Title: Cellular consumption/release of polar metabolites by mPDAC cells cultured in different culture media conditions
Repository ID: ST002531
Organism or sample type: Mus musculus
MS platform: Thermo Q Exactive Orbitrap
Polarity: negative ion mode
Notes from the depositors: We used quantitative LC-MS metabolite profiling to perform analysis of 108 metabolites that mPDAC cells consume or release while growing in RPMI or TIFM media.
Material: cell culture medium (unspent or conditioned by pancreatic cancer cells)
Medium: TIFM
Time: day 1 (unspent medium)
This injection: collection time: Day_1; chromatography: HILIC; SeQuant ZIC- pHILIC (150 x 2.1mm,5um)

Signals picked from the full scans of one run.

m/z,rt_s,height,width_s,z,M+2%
197.960,650,5.1e4,79,-,-
327.987,650,4.9e4,12,-,-
104.004,650,3.9e4,38,-,-
637.855,650,3.5e4,19,-,-
117.032,650,3.4e4,9,-,-
138.021,650,3.3e4,11,-,-
159.529,650,2.9e4,15,-,-
334.983,650,2.8e4,8,-,-
115.971,650,2.6e4,11,-,-
586.757,650,2.4e4,37,-,-
211.028,650,2.4e4,13,-,-
334.992,650,2.3e4,9,-,-
85.195,650,2.2e4,29,-,-
350.359,650,2.1e4,15,-,-
73.049,650,2.0e4,12,-,-
251.006,651,2.4e5,13,-,-
296.040,651,7.7e4,13,-,-
94.994,651,4.0e4,13,-,-
256.022,651,2.9e4,12,-,-
167.021,651,2.4e4,8,-,-
147.044,651,2.4e4,9,-,-
147.016,651,2.1e4,12,-,-
406.962,651,2.0e4,8,-,-
180.062,652,2.0e5,14,-,-
346.994,652,5.2e4,9,-,-
348.993,652,4.8e4,11,-,-
113.050,652,3.2e4,31,-,-
203.069,652,2.9e4,13,-,-
523.372,652,2.7e4,11,-,-
168.992,654,2.4e5,13,-,-
96.986,654,1.1e5,112,-,-
250.009,654,7.6e4,9,-,-
398.976,654,5.8e4,13,-,-
246.970,654,5.7e4,9,-,-
277.966,654,4.5e4,19,-,-
302.536,654,3.9e4,19,-,-
342.959,654,3.7e4,13,-,-
345.013,654,3.5e4,11,-,-
78.900,654,2.2e4,6,-,-
320.998,655,2.0e5,12,1,-
325.030,655,1.2e5,13,-,-
134.038,655,6.1e4,9,-,-
117.026,655,4.5e4,7,-,-
237.952,655,3.7e4,13,-,-
183.062,655,3.0e4,13,-,-
326.015,655,2.7e4,11,-,-
354.029,655,2.6e4,15,-,-
148.051,655,2.5e4,18,-,-
172.972,655,2.2e4,13,-,-
116.532,655,2.1e4,6,-,-
191.283,655,2.0e4,6,-,-
124.008,656,2.6e5,18,-,-
320.014,656,1.7e5,17,1,-
147.037,656,9.1e4,9,-,-
117.025,656,8.3e4,9,-,-
115.005,656,7.5e4,11,-,-
324.948,656,4.8e4,13,-,-
290.987,656,4.4e4,8,-,-
134.866,656,3.3e4,19,-,-
188.094,656,2.6e4,14,-,-
154.052,656,2.5e4,14,-,-
143.072,656,2.5e4,26,-,-
133.993,656,2.3e4,13,-,-
154.063,657,7.6e4,19,-,-
132.924,657,6.5e4,17,-,-
236.955,657,5.3e4,12,-,-
166.959,657,3.7e4,23,-,-
155.948,657,3.0e4,11,-,-
174.956,658,2.7e5,10,-,-
210.933,658,1.6e5,11,-,-
313.933,658,7.9e4,11,-,-
297.975,658,7.8e4,12,-,-
233.926,658,7.4e4,11,-,-
286.914,658,6.4e4,10,-,-
118.993,658,6.0e4,74,-,-
281.110,658,6.0e4,11,-,-
122.969,658,5.5e4,18,-,-
131.047,658,5.3e4,14,-,-
281.013,658,4.8e4,10,-,-
258.923,658,4.8e4,33,-,-
278.003,658,4.7e4,8,-,-
234.923,658,4.1e4,8,-,-
188.941,658,4.0e4,12,-,-
263.099,658,3.8e4,18,-,-
411.093,658,3.6e4,17,-,-
74.994,658,3.2e4,11,-,-
160.084,658,2.4e4,15,-,-
298.916,658,2.3e4,12,-,-
171.068,658,2.2e4,14,-,-
137.988,658,2.0e4,19,-,-
310.905,660,1.1e5,8,-,-
138.971,660,8.3e4,41,-,-
293.178,660,4.6e4,15,-,-
184.969,660,3.6e4,19,-,-
228.030,660,3.6e4,14,-,-
288.911,660,3.5e4,7,-,-
336.901,660,3.4e4,15,-,-
142.918,660,3.1e4,27,-,-
397.992,660,2.8e4,17,-,-
261.001,660,2.7e4,14,-,-
